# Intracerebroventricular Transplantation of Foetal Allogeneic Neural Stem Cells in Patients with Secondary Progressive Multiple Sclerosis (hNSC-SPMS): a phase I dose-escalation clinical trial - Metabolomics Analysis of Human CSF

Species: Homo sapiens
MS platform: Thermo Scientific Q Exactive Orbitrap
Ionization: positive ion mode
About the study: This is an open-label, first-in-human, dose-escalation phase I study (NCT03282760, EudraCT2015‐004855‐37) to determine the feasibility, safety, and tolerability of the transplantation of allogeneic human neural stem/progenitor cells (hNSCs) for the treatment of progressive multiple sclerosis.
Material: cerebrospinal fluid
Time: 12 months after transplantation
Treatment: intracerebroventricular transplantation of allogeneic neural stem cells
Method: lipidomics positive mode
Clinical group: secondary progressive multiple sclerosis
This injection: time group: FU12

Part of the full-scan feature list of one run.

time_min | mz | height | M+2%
3.14 | 303.053 | 2.0e4 | -
3.16 | 237.137 | 6.5e4 | -
3.16 | 319.055 | 6.4e4 | -
3.16 | 177.080 | 6.1e4 | -
3.16 | 347.122 | 5.9e4 | -
3.16 | 216.091 | 4.0e4 | -
3.16 | 168.113 | 1.6e4 | -
3.18 | 721.507 | 2.8e5 | 17
3.18 | 279.148 | 1.6e5 | -
3.18 | 750.558 | 1.4e5 | -
3.18 | 218.107 | 9.6e4 | -
3.18 | 680.480 | 7.5e4 | -
3.18 | 764.574 | 5.2e4 | -
3.18 | 247.114 | 5.1e4 | -
3.18 | 279.184 | 3.3e4 | -
3.18 | 217.111 | 3.3e4 | -
3.18 | 279.112 | 3.3e4 | -
3.18 | 219.127 | 3.2e4 | -
3.18 | 285.066 | 2.5e4 | -
3.18 | 228.083 | 2.4e4 | -
3.18 | 201.108 | 2.2e4 | -
3.18 | 163.064 | 2.2e4 | -
3.18 | 610.184 | 2.2e4 | -
3.18 | 317.022 | 2.1e4 | -
3.18 | 217.075 | 1.9e4 | -
3.18 | 202.056 | 1.7e4 | -
3.20 | 346.126 | 8.4e4 | -
3.20 | 512.504 | 7.3e4 | -
3.20 | 501.233 | 2.2e4 | -
3.20 | 258.998 | 2.1e4 | -
3.20 | 161.014 | 1.8e4 | -
3.20 | 266.171 | 1.7e4 | -
3.20 | 183.048 | 1.6e4 | -
3.25 | 550.629 | 1.0e5 | -
3.25 | 241.123 | 3.6e4 | -
3.25 | 460.189 | 2.8e4 | -
3.25 | 219.054 | 2.8e4 | -
3.25 | 175.985 | 1.9e4 | -
3.25 | 348.099 | 1.8e4 | -
3.25 | 184.133 | 1.6e4 | -
3.25 | 279.232 | 1.6e4 | -
3.25 | 224.098 | 1.6e4 | -
3.27 | 175.064 | 6.7e4 | -
3.27 | 261.155 | 4.5e4 | -
3.27 | 203.034 | 2.3e4 | -
3.27 | 205.117 | 2.3e4 | -
3.27 | 607.566 | 2.1e4 | -
3.27 | 198.080 | 2.1e4 | -
3.27 | 217.042 | 1.9e4 | -
3.29 | 345.100 | 5.5e4 | -
3.29 | 219.065 | 4.5e4 | -
3.29 | 551.503 | 3.2e4 | -
3.29 | 183.113 | 1.8e4 | -
3.31 | 540.535 | 8.2e4 | -
3.31 | 243.119 | 3.8e4 | -
3.31 | 239.126 | 3.7e4 | -
3.31 | 160.046 | 3.1e4 | -
3.31 | 277.169 | 3.1e4 | -
3.31 | 279.123 | 2.5e4 | -
3.31 | 346.101 | 2.2e4 | -
3.31 | 220.028 | 2.0e4 | -
3.33 | 199.039 | 3.7e4 | -
3.33 | 203.093 | 3.5e4 | -
3.33 | 280.151 | 2.3e4 | -
3.33 | 221.135 | 2.0e4 | -
3.33 | 179.048 | 1.9e4 | -
3.33 | 180.045 | 1.8e4 | -
3.36 | 579.535 | 7.6e4 | -
3.36 | 614.572 | 6.6e4 | -
3.36 | 235.122 | 6.0e4 | -
3.36 | 496.421 | 1.6e4 | -
3.38 | 568.566 | 4.4e4 | -
3.40 | 218.070 | 1.1e5 | -
3.40 | 656.583 | 5.0e4 | -
3.40 | 258.138 | 2.1e4 | -
3.40 | 176.023 | 2.1e4 | -
3.40 | 602.490 | 2.1e4 | -
3.40 | 457.154 | 1.9e4 | -
3.42 | 642.603 | 7.2e4 | -
3.42 | 607.566 | 5.8e4 | -
3.42 | 341.305 | 4.1e4 | -
3.42 | 980.278 | 3.3e4 | -
3.42 | 601.487 | 3.2e4 | -
3.42 | 259.097 | 1.9e4 | -
3.44 | 647.459 | 1.0e5 | -
3.44 | 738.591 | 3.2e4 | -
3.44 | 181.015 | 2.5e4 | -
3.44 | 399.347 | 1.7e4 | -
3.46 | 423.214 | 9.6e4 | -
3.46 | 1055.298 | 5.5e4 | -
3.46 | 1054.296 | 4.7e4 | -
3.46 | 363.157 | 4.3e4 | -
3.46 | 239.076 | 4.0e4 | -
3.46 | 263.092 | 3.9e4 | -
3.46 | 203.063 | 3.1e4 | -
3.46 | 694.987 | 2.9e4 | -
3.46 | 764.574 | 2.6e4 | -
3.46 | 266.120 | 2.3e4 | -
3.46 | 665.569 | 2.0e4 | -
3.46 | 671.245 | 1.8e4 | -
3.46 | 237.065 | 1.6e4 | -
3.49 | 660.614 | 1.2e5 | 15
3.49 | 1128.315 | 6.7e4 | 89
3.49 | 471.214 | 4.2e4 | -
3.49 | 679.014 | 2.0e4 | -
3.49 | 181.072 | 1.8e4 | -
3.51 | 442.228 | 5.1e4 | -
3.53 | 1204.334 | 5.0e4 | -
3.53 | 255.103 | 2.1e4 | -
3.53 | 221.045 | 1.6e4 | -
3.55 | 490.228 | 3.3e4 | -
3.55 | 740.676 | 3.1e4 | -
3.55 | 353.267 | 1.7e4 | -
3.57 | 284.972 | 1.9e5 | -
3.57 | 727.681 | 7.2e4 | -
3.57 | 366.976 | 3.9e4 | -
3.57 | 597.011 | 3.3e4 | -
3.57 | 685.636 | 2.9e4 | -
3.57 | 382.949 | 2.5e4 | -
3.57 | 457.136 | 2.2e4 | -
3.57 | 468.390 | 2.1e4 | -
3.57 | 570.189 | 1.8e4 | -
3.57 | 523.188 | 1.7e4 | -
3.59 | 464.953 | 6.4e4 | -
3.59 | 768.707 | 5.5e4 | -
3.59 | 136.940 | 2.8e4 | -
3.59 | 699.650 | 2.8e4 | -
3.59 | 156.042 | 2.7e4 | -
3.59 | 424.217 | 2.5e4 | -
3.59 | 657.604 | 2.0e4 | -
3.59 | 522.137 | 2.0e4 | -
3.59 | 610.184 | 1.5e4 | -
3.62 | 381.167 | 1.7e5 | -
3.62 | 489.225 | 1.0e5 | -
3.62 | 448.979 | 8.9e4 | -
3.62 | 546.956 | 6.8e4 | -
3.62 | 433.005 | 6.3e4 | -
3.62 | 782.723 | 5.3e4 | -
3.62 | 674.630 | 4.2e4 | -
3.62 | 218.943 | 3.8e4 | -
3.62 | 559.494 | 2.4e4 | -
3.62 | 644.932 | 2.0e4 | -
3.62 | 809.666 | 1.7e4 | -
3.64 | 441.225 | 2.1e5 | -
3.64 | 769.674 | 1.2e5 | 26
3.64 | 530.982 | 8.6e4 | -
3.64 | 796.738 | 8.5e4 | -
3.64 | 515.008 | 6.1e4 | -
3.64 | 804.710 | 5.6e4 | -
3.64 | 612.985 | 4.1e4 | -
3.64 | 964.738 | 3.7e4 | -
3.64 | 562.929 | 3.4e4 | -
3.64 | 480.926 | 3.3e4 | -
3.64 | 628.959 | 3.3e4 | -
3.64 | 316.920 | 3.1e4 | -
3.64 | 792.965 | 1.6e4 | -
3.66 | 810.754 | 6.4e4 | -
3.66 | 822.754 | 3.7e4 | -
3.66 | 848.769 | 3.5e4 | -
3.68 | 824.769 | 9.2e4 | -
3.68 | 300.946 | 8.1e4 | -
3.68 | 850.785 | 3.8e4 | -
3.68 | 453.225 | 2.5e4 | -
3.68 | 710.961 | 2.2e4 | -
3.68 | 551.503 | 1.9e4 | -
3.68 | 220.170 | 1.9e4 | -
3.68 | 493.408 | 1.7e4 | -
3.70 | 202.969 | 6.4e4 | -
3.70 | 274.274 | 6.4e4 | -
3.70 | 968.769 | 5.6e4 | -
3.70 | 902.816 | 5.0e4 | -
3.70 | 876.800 | 3.6e4 | -
3.70 | 838.786 | 3.5e4 | -
3.70 | 547.225 | 2.3e4 | -
3.70 | 359.186 | 1.6e4 | -
3.70 | 594.159 | 1.5e4 | -
3.70 | 373.080 | 1.3e4 | -
3.72 | 483.272 | 7.4e4 | -
3.72 | 852.800 | 5.0e4 | -
3.75 | 880.831 | 2.6e4 | -
3.75 | 579.535 | 1.9e4 | -
3.77 | 526.282 | 2.8e4 | -
3.77 | 531.272 | 2.6e4 | -
3.77 | 351.001 | 2.3e4 | -
3.77 | 575.105 | 1.9e4 | -
3.77 | 297.290 | 1.5e4 | -
3.79 | 198.205 | 1.1e5 | -
3.79 | 937.861 | 9.8e4 | 38
3.79 | 972.899 | 6.6e4 | 40
3.79 | 313.143 | 2.8e4 | -
3.79 | 1081.956 | 1.2e4 | -
3.79 | 374.233 | 1.2e4 | -
3.79 | 472.217 | 1.2e4 | -
3.81 | 316.321 | 3.9e4 | -
3.81 | 467.243 | 2.7e4 | -
3.81 | 1116.996 | 2.0e4 | -
3.81 | 135.084 | 1.3e4 | -
3.83 | 142.123 | 2.0e4 | -
3.83 | 540.535 | 1.1e4 | -
3.86 | 144.138 | 1.6e4 | -
3.86 | 136.112 | 1.1e4 | -
3.88 | 720.410 | 3.4e4 | -
3.88 | 344.352 | 1.7e4 | -
3.88 | 498.249 | 1.7e4 | -
3.88 | 286.301 | 1.5e4 | -
3.88 | 430.244 | 1.4e4 | -
3.88 | 495.175 | 1.1e4 | -
3.90 | 202.180 | 2.0e4 | -
3.92 | 1131.010 | 1.6e4 | -
3.92 | 1286.187 | 1.5e4 | -
3.94 | 412.188 | 5.1e4 | -
3.94 | 252.167 | 4.5e4 | -
3.94 | 205.004 | 4.5e4 | -
3.96 | 642.342 | 6.4e4 | -
3.96 | 173.096 | 4.4e4 | -
3.96 | 432.246 | 2.4e4 | -
3.96 | 447.100 | 1.6e4 | -
3.96 | 439.188 | 1.2e4 | -
3.99 | 341.175 | 7.4e4 | -
3.99 | 449.273 | 2.9e4 | -
3.99 | 248.035 | 2.6e4 | -
3.99 | 1285.183 | 1.5e4 | -
3.99 | 792.964 | 1.3e4 | -
3.99 | 169.134 | 1.2e4 | -
4.01 | 360.208 | 5.2e4 | -
4.01 | 794.447 | 1.8e4 | -
4.03 | 378.218 | 6.6e4 | -
4.03 | 318.300 | 1.2e4 | -
4.03 | 716.379 | 1.2e4 | -
4.03 | 136.735 | 9.8e3 | -
4.05 | 431.243 | 1.2e5 | -
4.05 | 454.236 | 1.9e4 | -
4.05 | 419.207 | 1.7e4 | -
4.05 | 183.113 | 1.4e4 | -
4.05 | 546.400 | 1.1e4 | -
4.07 | 421.250 | 1.6e4 | -
4.07 | 189.091 | 1.5e4 | -
4.07 | 470.254 | 1.4e4 | -
4.07 | 195.088 | 1.2e4 | -
4.09 | 256.046 | 1.4e4 | -
4.09 | 431.068 | 1.4e4 | -
4.14 | 438.276 | 4.1e4 | -
4.14 | 174.149 | 1.6e4 | -
4.14 | 679.367 | 1.4e4 | -
4.16 | 449.149 | 1.4e4 | -
4.16 | 526.191 | 1.2e4 | -
4.18 | 394.180 | 5.1e4 | -
4.18 | 161.096 | 3.3e4 | -
4.18 | 201.072 | 2.3e4 | -
4.20 | 285.298 | 1.4e5 | -
4.20 | 135.080 | 1.2e5 | -
4.20 | 437.139 | 6.6e4 | -
4.20 | 416.036 | 1.4e4 | -
4.20 | 703.406 | 1.2e4 | -
4.20 | 401.159 | 1.2e4 | -
4.22 | 227.083 | 2.2e4 | -
4.25 | 450.249 | 2.7e4 | -
4.25 | 519.236 | 1.3e4 | -
4.27 | 480.323 | 3.6e4 | -
4.27 | 634.452 | 1.8e4 | -
4.27 | 528.323 | 1.7e4 | -
4.29 | 192.110 | 6.0e4 | -
4.29 | 208.133 | 1.5e4 | -
4.29 | 203.077 | 1.4e4 | -
4.31 | 430.259 | 3.9e4 | -
4.31 | 301.045 | 2.0e4 | -
4.31 | 288.253 | 1.8e4 | -
4.31 | 346.101 | 1.6e4 | -
4.31 | 283.031 | 1.5e4 | -
4.31 | 763.180 | 1.4e4 | -
4.33 | 262.150 | 2.0e5 | -
4.33 | 448.269 | 9.7e4 | -
4.33 | 251.128 | 7.2e4 | -
4.33 | 184.189 | 7.2e4 | -
4.33 | 397.142 | 2.7e4 | -
4.33 | 394.346 | 2.1e4 | -
4.33 | 239.225 | 2.0e4 | -
4.33 | 343.295 | 1.7e4 | -
4.33 | 184.057 | 1.7e4 | -
4.33 | 769.674 | 1.5e4 | -
4.35 | 169.170 | 2.5e5 | -
4.35 | 435.142 | 1.5e5 | -
4.35 | 436.233 | 1.4e5 | -
4.35 | 170.154 | 3.7e4 | -
4.35 | 417.131 | 3.5e4 | -
4.35 | 239.101 | 3.3e4 | -
4.35 | 502.235 | 3.0e4 | -
4.35 | 501.233 | 2.6e4 | -
4.35 | 438.142 | 2.5e4 | -
4.35 | 387.180 | 2.3e4 | -
4.35 | 468.265 | 2.3e4 | -
4.35 | 504.208 | 2.3e4 | -
4.35 | 710.961 | 1.7e4 | -
4.35 | 768.411 | 1.5e4 | -
4.35 | 669.221 | 1.5e4 | -
4.35 | 221.045 | 1.4e4 | -
4.38 | 378.199 | 8.1e4 | -
4.38 | 225.196 | 5.2e4 | -
4.38 | 470.135 | 3.3e4 | -
4.38 | 493.101 | 2.0e4 | -
4.38 | 644.933 | 1.6e4 | -
4.38 | 195.054 | 1.3e4 | -
4.40 | 130.159 | 1.4e5 | -
4.40 | 490.316 | 3.3e4 | -
4.40 | 198.185 | 2.0e4 | -
4.40 | 203.063 | 1.9e4 | -
4.40 | 430.244 | 1.8e4 | -
4.40 | 156.138 | 1.8e4 | -
4.40 | 181.170 | 1.6e4 | -
4.40 | 431.068 | 1.4e4 | -
4.42 | 527.320 | 7.9e4 | -
4.42 | 660.353 | 6.0e4 | -
4.42 | 478.281 | 5.6e4 | -
4.42 | 472.131 | 2.6e4 | -
4.42 | 220.139 | 2.0e4 | -
4.42 | 496.421 | 2.0e4 | -
4.42 | 452.395 | 1.9e4 | -
4.44 | 482.405 | 3.2e4 | -
4.44 | 158.154 | 2.2e4 | -
4.44 | 342.178 | 2.1e4 | -
4.44 | 590.426 | 1.6e4 | -
4.44 | 540.447 | 1.5e4 | -
4.46 | 461.290 | 1.3e5 | -
4.46 | 280.151 | 1.6e4 | -
4.48 | 251.164 | 2.5e5 | -
4.48 | 220.103 | 5.4e4 | -
4.48 | 240.103 | 1.8e4 | -
4.51 | 479.320 | 1.7e5 | -
4.51 | 420.246 | 9.5e4 | -
4.51 | 290.082 | 9.2e4 | -
4.51 | 462.161 | 5.4e4 | -
4.51 | 525.189 | 4.2e4 | -
4.51 | 643.346 | 2.8e4 | -
4.51 | 575.105 | 2.1e4 | -
4.51 | 679.367 | 1.6e4 | -
4.51 | 360.324 | 1.6e4 | -
4.51 | 182.022 | 1.5e4 | -
4.53 | 226.180 | 4.3e4 | -
4.53 | 264.147 | 3.9e4 | -
4.53 | 437.237 | 3.8e4 | -
4.53 | 462.294 | 3.5e4 | -
4.53 | 415.152 | 2.5e4 | -
4.53 | 473.290 | 2.4e4 | -
4.53 | 136.940 | 2.1e4 | -
4.53 | 248.051 | 2.1e4 | -
4.53 | 527.186 | 1.8e4 | -
4.53 | 241.173 | 1.8e4 | -
4.53 | 614.483 | 1.7e4 | -
4.53 | 231.068 | 1.7e4 | -
4.55 | 247.051 | 2.1e5 | -
4.55 | 486.276 | 4.6e4 | -
4.55 | 184.170 | 3.5e4 | -
4.55 | 441.176 | 3.5e4 | -
4.55 | 702.399 | 3.2e4 | -
4.55 | 238.105 | 3.1e4 | -
4.55 | 288.066 | 2.0e4 | -
4.55 | 436.342 | 1.6e4 | -
4.55 | 210.149 | 1.6e4 | -
4.55 | 679.014 | 1.6e4 | -
4.55 | 208.133 | 1.4e4 | -
4.55 | 128.107 | 1.3e4 | -
4.57 | 526.316 | 2.0e5 | -
4.57 | 477.189 | 6.4e4 | -
4.57 | 574.316 | 6.0e4 | -
4.57 | 526.431 | 3.4e4 | -
4.57 | 156.158 | 3.0e4 | -
4.57 | 212.037 | 2.8e4 | -
4.57 | 493.259 | 2.6e4 | -
4.57 | 401.232 | 2.5e4 | -
4.57 | 671.243 | 1.6e4 | -
4.59 | 167.154 | 8.2e4 | -
4.59 | 299.164 | 6.1e4 | -
4.59 | 661.358 | 2.6e4 | -
4.59 | 512.416 | 2.3e4 | -
4.59 | 469.092 | 1.7e4 | -
4.59 | 498.248 | 1.5e4 | -
4.61 | 485.273 | 2.5e5 | -
4.61 | 413.232 | 3.3e4 | -
4.61 | 359.185 | 1.7e4 | -
4.61 | 439.188 | 1.7e4 | -
4.64 | 418.222 | 1.6e5 | -
4.64 | 467.262 | 1.3e5 | -
4.64 | 141.139 | 9.9e4 | -
4.64 | 225.209 | 3.1e4 | -
4.64 | 257.168 | 2.8e4 | -
4.64 | 379.130 | 2.3e4 | -
4.64 | 721.413 | 1.9e4 | -
4.64 | 528.323 | 1.7e4 | -
4.64 | 421.250 | 1.7e4 | -
4.64 | 762.457 | 1.7e4 | -
4.64 | 419.128 | 1.5e4 | -
4.64 | 401.159 | 1.4e4 | -
4.64 | 279.232 | 1.3e4 | -
4.66 | 383.222 | 2.3e4 | -
4.66 | 734.389 | 2.3e4 | -
4.66 | 244.191 | 1.9e4 | -
4.66 | 401.196 | 1.6e4 | -
4.66 | 156.102 | 1.3e4 | -
4.68 | 204.020 | 4.4e4 | -
4.68 | 479.185 | 3.1e4 | -
